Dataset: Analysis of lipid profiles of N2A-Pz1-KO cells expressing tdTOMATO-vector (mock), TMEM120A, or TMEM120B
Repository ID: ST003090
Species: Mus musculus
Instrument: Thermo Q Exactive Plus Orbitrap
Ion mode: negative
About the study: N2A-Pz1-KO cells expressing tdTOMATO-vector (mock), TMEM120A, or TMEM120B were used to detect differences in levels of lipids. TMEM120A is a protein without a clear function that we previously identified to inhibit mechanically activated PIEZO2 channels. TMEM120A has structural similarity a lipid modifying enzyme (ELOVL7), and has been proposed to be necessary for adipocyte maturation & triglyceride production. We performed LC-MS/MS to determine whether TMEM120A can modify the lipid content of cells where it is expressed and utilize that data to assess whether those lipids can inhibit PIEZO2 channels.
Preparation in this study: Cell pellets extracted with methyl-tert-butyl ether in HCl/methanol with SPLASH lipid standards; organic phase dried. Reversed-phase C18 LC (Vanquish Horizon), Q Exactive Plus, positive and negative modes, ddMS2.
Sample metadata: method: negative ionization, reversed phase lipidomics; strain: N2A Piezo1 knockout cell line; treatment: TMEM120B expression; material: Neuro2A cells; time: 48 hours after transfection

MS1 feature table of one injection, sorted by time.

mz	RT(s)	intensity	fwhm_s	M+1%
822.5876	767	1.3e5	11	-
750.5408	767	1.1e5	5	-
905.5586	767	8.5e4	8	-
865.5649	768	2.1e5	12	-
765.5059	768	1.1e5	17	47
744.5191	768	7.3e4	12	-
1005.5719	768	5.7e4	8	-
1133.6970	768	4.8e4	7	-
872.5659	769	5.6e4	9	-
817.5243	769	4.7e4	7	-
407.2954	769	2.9e5	11	31
667.5125	769	2.3e5	12	24
672.4688	769	1.2e5	11	-
946.5661	769	9.8e4	8	-
775.5131	769	8.7e4	9	70
991.5561	769	8.2e4	12	-
794.5563	769	7.9e4	6	-
859.6076	769	6.0e4	5	-
267.1437	769	5.8e4	43	-
473.2823	769	5.7e4	19	-
564.3441	770	2.7e5	11	30
1049.5574	770	2.1e5	10	-
622.3725	770	7.6e4	11	-
943.5133	770	7.5e4	9	-
722.4859	770	5.9e4	8	-
279.1635	770	5.1e4	14	-
834.3050	770	2.8e5	22	-
566.4788	770	2.5e5	9	-
445.3685	770	9.9e4	6	-
1051.5645	770	5.1e4	7	-
579.3935	770	4.6e4	12	-
889.5642	771	2.2e5	5	-
346.2849	771	1.8e5	13	-
346.1770	771	8.6e4	11	-
756.5659	771	8.3e4	6	-
820.5725	771	8.0e4	6	58
884.7169	771	6.0e4	10	-
762.2479	771	5.5e4	11	-
267.1601	771	4.8e4	8	-
1029.5712	771	6.6e4	10	-
736.4370	771	6.5e4	3	-
650.4034	771	6.4e4	6	-
745.5206	771	5.6e4	7	-
227.1652	771	4.8e4	10	-
734.9318	772	2.6e5	10	95
795.5403	772	7.5e4	16	-
650.3269	772	5.8e4	10	-
835.3075	772	1.2e5	18	24
255.1601	772	6.4e4	14	-
662.1202	772	5.9e4	6	-
832.5321	772	4.6e4	11	-
772.5246	773	9.8e4	8	-
929.5585	773	9.0e4	8	-
823.5348	773	8.5e4	16	-
567.4822	773	8.4e4	7	-
204.9403	773	7.0e4	21	-
415.3598	773	6.9e4	4	-
731.5239	773	6.0e4	16	-
830.5732	773	5.1e4	9	-
735.9351	773	1.1e5	8	-
569.4533	773	9.5e4	12	37
271.2278	773	6.1e4	32	-
837.2810	773	5.6e4	20	-
327.1804	773	5.2e4	10	-
751.5341	774	1.9e5	11	28
354.3455	774	1.8e5	16	-
352.3300	774	8.5e4	11	-
628.4602	774	4.6e4	8	-
566.4426	774	3.7e5	11	45
266.1510	774	1.5e5	4	-
896.5760	774	8.9e4	9	-
591.4779	774	7.7e4	7	-
814.5526	774	7.6e4	5	-
457.4261	774	5.1e4	13	-
845.5583	775	1.6e5	9	-
1050.5608	775	1.4e5	8	-
411.3478	775	1.2e5	24	36
721.4825	775	1.2e5	13	-
661.4638	775	9.6e4	6	-
379.3580	775	7.5e4	7	-
461.3422	775	7.3e4	20	-
227.0925	775	5.0e4	10	-
202.9396	775	4.8e4	8	-
351.3266	775	2.9e5	16	-
722.5350	775	2.6e5	10	-
473.3836	775	2.4e5	14	41
857.5564	775	1.4e5	11	-
825.5675	775	1.0e5	13	-
257.2395	775	8.7e4	4	-
848.6058	775	7.9e4	12	-
955.5576	775	7.3e4	9	-
791.5214	775	7.0e4	10	-
629.4633	775	6.4e4	7	-
919.5091	775	5.1e4	9	-
407.2834	776	1.9e5	10	-
371.3165	776	1.3e5	10	-
938.5162	776	1.0e5	6	58
791.5561	776	9.4e4	8	-
347.2720	776	7.7e4	11	-
970.5311	776	7.1e4	10	-
